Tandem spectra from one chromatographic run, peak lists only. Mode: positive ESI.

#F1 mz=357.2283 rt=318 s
[93.0708;12  95.0897;12  105.0355;18  111.0806;23  125.0948;11  139.0733;16  149.0601;12  149.1354;11  150.1007;12  155.1054;13  157.0881;14  163.0760;31  169.1222;18  171.1079;17  175.1013;17  179.1023;11  189.1168;18  207.1725;11  213.1081;11  214.1113;13  224.2080;12  283.1463;13  297.2159;12  325.2660;11  337.2366;17  346.1564;12  355.2904;12  357.2285;100]

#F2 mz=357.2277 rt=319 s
[111.0835;30  113.1020;23  123.0790;38  131.0912;30  133.8874;26  134.0577;23  139.0751;28  155.1060;40  159.0869;24  163.0746;77  166.1312;24  173.1166;30  175.1441;36  179.0699;37  184.1440;27  185.1263;30  193.1484;23  267.1967;23  291.2074;23  303.2503;24  311.1854;25  319.2382;24  323.2212;25  337.2303;23  349.1992;24  355.1881;25  355.2740;29  357.2289;100]

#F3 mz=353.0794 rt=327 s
[91.0660;18  101.0591;18  105.0354;18  107.0477;19  109.1020;16  131.0822;18  139.0779;17  149.0576;27  171.1004;23  175.1336;18  181.0870;17  181.1191;25  191.8411;23  223.1761;19  229.0740;17  247.2356;20  293.1172;17  297.2190;18  305.2130;17  307.1889;20  312.9965;18  318.2056;17  331.2156;17  335.2575;17  337.2377;34  349.9019;20  351.2212;36  353.0752;100]

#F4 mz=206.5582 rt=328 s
[91.0528;11  105.0337;100  105.0763;19  106.0383;15  106.0690;12  107.0829;16  119.0039;11  128.1425;20  131.0710;18  150.1252;14  160.9907;73  179.0050;53  180.0081;15  187.1890;16  195.0487;56  196.1246;22  196.1831;21  197.0117;33  198.0191;11  204.0559;42  204.7732;9  204.8358;18]

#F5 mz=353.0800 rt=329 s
[99.0449;16  111.0795;27  121.1036;15  122.0615;16  127.1093;19  151.0741;14  152.1021;16  159.1122;14  160.9914;14  163.1268;14  171.0096;15  221.1525;15  223.1288;15  233.1207;19  233.2057;14  237.1384;19  239.1878;16  256.1324;14  263.1893;14  277.1505;14  279.1430;14  293.0800;18  309.2274;15  333.2016;27  333.2523;18  336.1546;19  343.2039;19  353.0818;100]

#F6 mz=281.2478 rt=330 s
[81.0847;26  83.0854;24  97.1030;42  109.1008;31  109.1166;28  111.1175;31  119.0897;24  123.1161;33  125.1045;27  127.1115;25  135.1164;33  149.1319;44  152.1094;41  153.1230;25  155.1454;46  183.1428;42  199.1623;25  207.1699;25  237.1924;25  245.2340;69  254.2332;25  263.0924;41  263.1919;31  263.2378;42  264.2397;27  265.2167;28  267.0605;25  281.2457;100]

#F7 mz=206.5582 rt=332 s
[82.9788;22  95.0469;22  96.9597;23  105.0339;100  106.0341;19  106.8524;16  123.0870;17  151.0739;12  153.9931;12  160.9949;35  161.9961;16  164.0725;15  173.0876;23  179.0003;45  191.1615;18  194.9651;14  194.9845;22  195.0534;49  197.0116;26  199.1398;24  201.1506;20  204.0523;38]

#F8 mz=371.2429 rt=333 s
[83.0458;7  86.0970;7  97.1016;12  98.1053;12  99.0536;7  107.0844;7  118.0708;8  123.1179;6  125.0970;15  127.1103;16  127.1495;7  149.0620;9  155.0830;7  184.1279;8  185.0840;7  189.1152;10  218.1059;7  220.1128;8  227.1239;13  228.1271;7  231.0671;7  256.1606;7  268.2736;12  311.1912;7  343.1151;7  353.2826;7  369.2649;11  371.2439;100]

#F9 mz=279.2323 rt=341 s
[81.0664;34  95.0878;61  99.0839;40  109.1022;64  109.1292;42  127.1152;68  131.0905;49  133.0975;34  137.1322;34  149.0914;36  151.1133;35  155.0882;34  163.1472;35  166.0547;39  167.1812;39  195.1307;36  205.1005;33  215.2007;37  218.1077;34  233.1348;51  234.1205;34  245.2359;34  260.2101;39  261.2162;58  263.2415;55  265.1118;40  266.1227;38  279.2299;100]

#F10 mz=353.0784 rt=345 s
[93.0726;38  111.1128;35  125.1031;44  127.1047;33  133.1111;38  135.1278;38  145.0989;39  149.0915;37  153.0620;39  159.0192;35  166.1184;35  173.1111;36  177.1354;36  192.1716;33  208.0574;37  235.2317;43  262.2158;34  263.2353;66  277.2097;55  291.2006;35  313.1842;36  317.2345;35  331.1991;72  346.1967;36  350.6607;38  351.1228;100  351.1888;47  353.0811;47]

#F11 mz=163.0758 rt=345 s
[89.9784;15  97.9881;18  105.0313;28  108.0868;10  119.0232;16  119.0487;18  120.0513;16  120.8957;7  126.0646;13  149.0138;2  152.0185;12  163.0746;100]

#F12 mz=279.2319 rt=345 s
[91.0543;45  99.0774;25  105.0679;52  109.1034;32  111.1128;27  117.0674;25  123.0686;32  129.0914;30  141.0494;28  141.0849;29  141.1316;24  148.1294;25  151.1504;25  155.0904;25  173.1346;28  179.0887;28  197.1501;26  203.0869;26  205.1003;52  215.1157;30  219.1141;30  233.1346;39  243.2121;25  260.2077;25  261.2158;29  263.1599;25  263.2398;68  279.2309;100]

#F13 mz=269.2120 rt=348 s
[81.0672;40  95.0832;53  96.0965;36  98.9905;39  107.0869;34  111.1196;37  113.0987;34  117.0730;38  119.0950;37  123.0790;52  135.1146;45  139.1098;33  141.1276;36  147.1175;35  149.1281;54  155.0461;37  155.1064;36  167.0860;38  189.1606;33  194.1445;36  215.1707;37  217.1963;79  229.1525;37  235.2052;100  250.2164;73  251.2036;79  251.2531;34  252.2037;56]

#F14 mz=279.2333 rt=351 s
[91.0526;41  95.0875;42  96.0886;53  99.0834;43  111.0857;57  123.1158;69  124.1259;43  135.1256;86  138.1394;48  145.0918;43  150.0495;45  151.1522;70  163.1506;44  165.1276;67  167.0808;41  168.0896;46  179.1419;44  180.0932;46  194.0807;48  209.1687;42  219.2174;42  223.0804;45  233.2025;44  243.1640;45  251.0782;100  261.2105;52  263.2002;54  269.0980;43]

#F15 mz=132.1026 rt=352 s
[86.0747;14  86.0976;64  87.0940;19  116.0575;8  132.1009;100]

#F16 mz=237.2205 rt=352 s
[79.9234;34  95.0526;30  97.0633;20  105.0108;27  105.0335;27  111.0771;23  117.0899;21  121.1047;27  122.1030;21  151.1470;21  162.0339;23  163.0767;29  167.0984;27  181.1188;30  182.1074;17  192.0859;19  193.0874;18  194.1329;32  199.9005;16  204.0450;23  216.1460;29  218.1967;19  219.1904;20  219.2110;17  221.0485;14  221.2259;20  223.0985;24  237.2184;100]

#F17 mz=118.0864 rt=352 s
[79.0302;21  91.0545;22  111.0603;18  116.0575;20  118.0874;100]

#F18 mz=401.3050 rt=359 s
[85.0634;19  95.0901;19  105.0720;18  120.9766;23  153.0497;22  153.1259;20  175.1046;20  181.1223;22  187.1342;22  191.0708;19  193.1262;19  194.1193;19  195.1149;22  207.1407;21  209.1829;21  268.1203;22  268.1821;20  291.1971;20  294.1866;19  296.2949;93  297.2973;50  299.2306;29  305.2899;24  319.1564;21  383.2823;20  384.7657;20  399.3061;25  401.3026;100]

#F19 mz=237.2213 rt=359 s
[95.0837;16  105.0318;20  113.0934;19  115.0766;26  117.0943;17  123.0473;20  123.0803;24  123.1268;18  124.1169;23  133.0930;16  148.9919;22  149.1351;18  153.1309;19  163.0754;62  163.1113;17  171.0327;18  176.0582;20  176.0766;18  177.0540;23  193.1870;25  197.0468;20  200.9758;16  201.1787;20  211.2061;17  219.2140;18  225.0419;22  235.1188;22  237.2185;100]

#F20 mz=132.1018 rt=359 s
[86.0010;3  86.0969;51  86.9624;20  87.0162;10  132.1015;100]

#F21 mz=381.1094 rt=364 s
[86.9605;8  94.0648;7  99.0436;7  133.0788;9  141.0564;9  166.1234;7  169.1167;8  175.1413;8  179.1391;10  192.1714;7  193.0266;7  208.1949;7  211.1078;7  217.1292;7  229.0918;9  295.2307;7  305.1536;7  321.2907;10  322.3285;8  327.2043;8  360.2211;7  360.7307;7  361.2406;9  362.2955;8  364.2974;9  365.2834;16  379.2813;13  381.1080;100]

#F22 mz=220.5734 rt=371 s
[92.9692;24  105.0347;100  105.0702;16  107.0499;20  121.0992;15  128.9764;13  135.1164;16  149.1354;18  160.9873;48  162.9973;22  163.0759;37  177.0596;19  177.1721;18  178.1113;16  179.0001;21  179.1076;12  182.2017;24  182.9727;47  183.1287;19  195.9519;27  197.0125;36  197.0527;25  202.2519;7  207.0095;18  208.9964;24  209.0603;61  215.0198;42  218.0727;67]

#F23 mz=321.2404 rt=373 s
[86.1064;6  95.0820;9  109.1022;7  111.1180;11  111.1424;6  123.1137;6  125.0950;13  133.1044;6  139.1529;6  151.1148;12  151.1426;6  155.1055;7  157.1274;6  165.1315;7  167.1632;6  173.1216;6  183.1385;7  207.1755;6  211.1703;6  219.2057;7  245.2235;10  249.1244;7  263.2415;9  281.2502;6  302.2185;7  303.2264;11  305.2134;7  321.2417;100]

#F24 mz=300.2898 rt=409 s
[94.0735;10  95.0857;9  97.1035;10  105.0681;9  109.1000;9  123.1176;11  125.0923;9  133.1066;9  137.1599;9  141.1297;10  152.1461;9  153.1359;9  155.1084;10  173.0772;9  224.7619;9  235.2420;11  236.1505;9  239.2315;19  245.2233;17  254.2649;11  263.2354;20  278.1606;9  279.1861;10  281.2443;12  282.2470;14  282.2771;16  283.2600;11  300.2885;100]

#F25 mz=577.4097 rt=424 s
[107.0794;5  110.1092;5  163.0757;4  211.1574;7  215.1403;5  233.0839;4  245.2451;4  254.2614;5  261.1081;5  289.2024;10  298.1346;5  366.1332;5  386.3008;5  391.2581;5  397.3470;95  397.4225;11  398.3542;36  399.3554;11  400.3366;5  415.3588;8  416.3531;6  416.3589;6  500.3084;4  548.8223;5  559.3746;7  575.4147;100  575.5047;6  577.4061;25]

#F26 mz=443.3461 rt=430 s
[101.0980;3  130.1688;2  147.1125;2  149.0600;2  159.1170;4  162.7967;2  171.1134;3  177.1335;2  179.0757;3  183.1149;3  189.1296;2  195.1137;3  225.1345;3  225.1583;5  231.1699;2  267.1754;5  296.9072;2  314.2609;3  315.0962;5  365.3277;5  379.3374;2  397.3137;3  407.3285;7  425.2925;2  425.3312;2  426.3767;3  441.3880;4  443.3447;100]

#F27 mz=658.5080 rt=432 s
[89.0660;11  113.1039;10  133.0880;28  147.1136;12  177.1139;16  181.1295;10  185.1390;11  209.0907;13  237.2342;13  266.1608;11  283.1807;12  293.1863;22  311.1868;11  337.1125;15  387.2416;10  449.3071;16  451.3173;10  453.3696;12  454.3633;10  459.2842;31  470.3432;13  624.4406;12  625.4601;11  641.4800;15  649.3932;10  655.5063;21  656.4885;11  658.5082;100]

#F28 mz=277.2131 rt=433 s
[80.0318;40  81.0702;66  92.0607;49  95.0875;35  107.0891;39  121.0974;32  125.9930;33  135.0699;35  135.0907;45  136.1139;38  145.0891;39  149.0937;57  163.1160;41  179.1018;48  203.0721;33  203.0919;45  204.0904;35  205.1141;42  205.2479;41  225.1490;36  236.2814;45  237.1194;38  241.1403;33  243.2037;39  260.2170;33  261.2235;100  275.2368;33  277.2115;78]

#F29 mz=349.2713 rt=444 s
[89.0624;22  93.0630;20  99.1170;23  101.0640;27  107.0929;18  127.1495;16  135.1209;19  150.1395;16  151.0986;23  152.0921;21  176.9800;19  189.1494;16  212.9664;17  265.1469;19  267.0440;19  271.2610;17  280.8192;18  294.6984;17  295.1866;18  311.1982;14  317.1318;14  327.1542;15  328.1798;24  333.2709;16  333.3015;20  334.2961;14  345.0694;16  349.2729;100]

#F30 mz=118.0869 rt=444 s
[81.9642;12  82.9317;18  118.0883;100]

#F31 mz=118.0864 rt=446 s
[100.1109;8  113.0448;22  118.0882;100]

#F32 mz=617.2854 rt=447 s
[81.0739;7  90.0255;8  98.1042;8  115.0894;8  118.0837;9  132.1027;8  163.1155;8  173.1397;8  180.9896;8  183.2171;9  193.0847;8  195.9877;8  240.1752;7  267.2063;9  309.2232;7  315.2546;8  365.1490;10  377.2726;8  411.3574;13  440.3490;9  598.4622;10  614.4316;7  614.4880;11  614.9187;7  615.4190;40  615.4858;19  615.5314;13  617.2807;100]

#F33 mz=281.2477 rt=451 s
[79.0585;41  84.0899;41  91.0583;47  93.0687;41  95.0895;77  97.0998;92  101.0580;54  109.1040;50  111.0795;43  117.1394;41  119.1142;41  121.0990;45  125.1333;52  139.1569;43  147.1140;41  149.1357;47  175.1494;43  183.1149;48  183.1364;51  186.1944;45  193.1605;46  211.1368;43  235.2834;48  240.1537;45  245.2637;52  259.8486;49  263.2393;100  264.2485;45]

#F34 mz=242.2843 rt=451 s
[83.0838;20  87.0681;13  101.0600;14  119.0882;15  127.0105;2  140.9526;17  153.9955;16  159.1007;20  178.1985;11  181.1296;16  186.1890;19  195.0760;5  200.2014;28  205.1940;18  223.1669;16  225.1104;19  226.1825;18  227.1971;21  237.0033;15  242.2831;100]

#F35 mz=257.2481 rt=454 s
[80.1065;22  88.1173;24  89.0603;21  91.9615;22  94.8549;17  95.0874;28  99.0495;29  104.0757;21  105.0392;16  109.1038;30  111.1210;21  115.1084;11  117.0906;26  137.1315;12  160.1363;17  163.0770;40  173.1557;24  180.9875;30  190.0112;13  195.1228;27  213.1459;19  215.1678;22  223.1309;28  237.2233;24  239.1324;17  239.1580;16  241.1463;20  257.2459;100]

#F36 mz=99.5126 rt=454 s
[88.0053;100]

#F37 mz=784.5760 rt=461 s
[111.0856;12  118.0881;14  133.0848;26  149.0592;22  177.1069;18  197.1696;14  203.1857;16  205.0916;13  216.1491;12  228.0070;12  247.2073;12  283.1760;13  307.2654;15  309.2798;100  310.2856;28  317.1814;12  320.2975;13  411.3196;17  429.3290;12  453.3333;12  472.3631;12  576.3909;13  588.8233;12  767.5621;17  781.5220;14  782.5234;15  783.0134;12  784.5706;74]

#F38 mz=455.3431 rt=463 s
[89.0586;14  111.0806;15  111.1191;13  153.0915;13  163.1189;16  172.0950;26  175.1282;16  189.1602;13  197.1333;13  245.2918;15  263.2390;15  283.1793;14  285.2672;15  325.3264;15  330.2428;15  341.2725;16  377.3228;15  390.3329;14  400.3227;14  407.3217;25  416.2408;13  435.3422;13  436.3931;15  439.3455;17  439.3841;18  453.3298;35  453.3625;19  455.3381;100]

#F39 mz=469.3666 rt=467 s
[78.8820;26  83.0857;28  118.0860;26  123.1202;36  133.0882;30  137.1312;39  154.1240;25  155.1061;38  171.1198;39  173.1179;34  193.1236;29  223.1286;36  250.1638;28  312.2689;25  328.2989;26  375.7802;25  404.3185;28  409.3440;49  411.3387;29  426.3317;27  427.0914;25  450.3318;27  451.3663;29  453.3319;38  453.3958;30  467.3099;31  467.3503;61  469.3597;100]

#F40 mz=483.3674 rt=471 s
[95.0827;8  109.0647;8  125.0896;8  127.0757;14  127.1115;10  133.0837;8  151.0839;10  155.0856;9  171.1057;9  191.1785;9  193.1298;9  193.1541;9  207.0998;14  209.1142;8  215.0606;8  225.1060;11  251.1711;10  261.1613;8  290.1537;8  293.2808;10  296.2194;8  347.3410;9  389.3069;9  445.3698;19  464.4258;9  481.2482;13  481.3430;14  483.3665;100]

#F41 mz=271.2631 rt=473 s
[85.1186;21  89.0625;11  89.0757;16  95.0839;9  99.0419;12  101.0622;15  102.0639;13  117.0939;18  125.1313;14  131.1028;10  135.1168;12  167.1375;16  167.1554;13  173.0930;15  187.9977;12  190.0091;13  192.0020;15  193.1956;12  203.0869;14  209.1977;13  213.1728;8  220.7743;11  229.2247;8  235.2198;18  252.9607;7  253.1410;13  253.2485;17  271.2615;100]

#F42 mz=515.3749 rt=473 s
[109.1000;47  121.1007;27  123.0431;25  126.0671;25  147.1185;39  151.1646;27  155.1112;26  159.1145;49  161.1339;27  172.1241;35  173.1316;37  187.1463;40  191.1456;39  191.1790;80  203.1746;40  205.1633;45  217.1971;46  225.1407;25  231.1444;28  233.1516;27  240.1665;25  247.1661;40  313.2699;25  395.3279;77  405.3273;30  437.3485;28  438.3361;27  515.3708;100]

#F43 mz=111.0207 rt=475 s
[97.0146;100]

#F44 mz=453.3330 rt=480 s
[109.1042;29  123.1159;18  139.0815;19  148.0595;17  154.1242;17  157.0925;16  161.1333;25  167.1170;17  173.1297;18  174.1356;16  176.1456;17  181.1301;16  187.1479;21  188.1940;20  189.1644;27  201.1676;24  203.1828;23  227.1755;16  231.2061;22  241.1955;22  311.8233;16  391.3435;17  395.3470;24  411.3178;22  414.4065;15  427.3564;23  451.3613;63  453.3369;100]

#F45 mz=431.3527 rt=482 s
[85.1020;32  87.0459;39  95.0787;30  97.1027;33  107.0910;30  111.0815;47  111.0983;28  116.0813;38  135.1169;29  139.1507;31  150.1383;45  159.1129;28  165.1694;28  171.1187;30  189.1250;35  191.1040;31  201.1677;42  205.1943;31  275.2709;46  276.2837;48  292.1991;28  305.2097;31  321.2984;29  411.3742;32  413.3419;100  429.2712;79  429.3281;38  431.3485;64]

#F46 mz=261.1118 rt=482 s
[127.1115;19  169.9738;25  184.1038;17  225.0690;18  225.1078;10  227.1106;4  243.2447;10  244.1757;10  245.0463;16  245.9932;4  261.1129;100]

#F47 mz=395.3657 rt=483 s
[81.0709;31  109.0981;26  111.1234;28  117.0665;26  119.0840;24  123.1206;28  133.1089;26  145.1062;25  147.1199;25  149.1402;25  159.1178;38  160.1217;26  169.1015;26  174.9943;25  175.1479;24  181.1004;28  195.1206;25  203.1784;31  222.1201;25  243.0183;30  253.1977;28  301.0321;25  351.2941;26  377.3349;39  378.3434;33  379.3301;27  393.3448;39  395.3697;100]

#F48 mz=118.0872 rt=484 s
[74.9112;28  79.9432;23  92.1029;20  118.0847;100]

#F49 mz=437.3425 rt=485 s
[95.0885;4  106.0363;5  136.1213;4  137.1289;5  149.0603;6  153.0894;4  158.1158;4  177.1671;5  183.1396;4  189.1689;4  195.1227;5  195.1598;4  211.1518;4  215.0142;5  219.0704;4  233.1877;4  238.1898;4  255.2393;5  269.1179;5  311.2304;4  369.3459;4  381.3000;4  395.3277;4  399.2267;4  420.3290;5  421.3491;5  435.3293;6  437.3430;100]

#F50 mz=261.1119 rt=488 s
[130.9503;17  132.8499;7  136.1768;9  140.9056;16  143.1183;12  193.1541;16  207.1382;11  218.1473;11  221.1613;16  225.1078;12  243.1610;19  261.1083;100]

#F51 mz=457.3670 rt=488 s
[121.0948;25  139.1460;26  145.0966;24  151.1547;21  174.1302;26  175.1154;22  177.1204;24  178.1298;22  181.1219;22  193.1624;21  200.1005;22  203.1766;27  219.1291;22  224.1722;25  227.1735;21  251.8047;30  331.3208;24  343.2553;21  354.4011;21  385.3358;21  423.3314;22  431.2346;23  439.3569;58  439.4473;25  440.3542;22  455.2745;46  455.3509;75  457.3655;100]

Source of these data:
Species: Homo sapiens
Acquired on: maXis
Study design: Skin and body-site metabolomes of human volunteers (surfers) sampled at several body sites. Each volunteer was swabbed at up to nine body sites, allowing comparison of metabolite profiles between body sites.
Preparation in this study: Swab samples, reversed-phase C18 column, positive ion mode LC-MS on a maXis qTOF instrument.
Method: C18 column, positive mode, maXis
Material: swab, nose
Title: Surferbiome Morocco
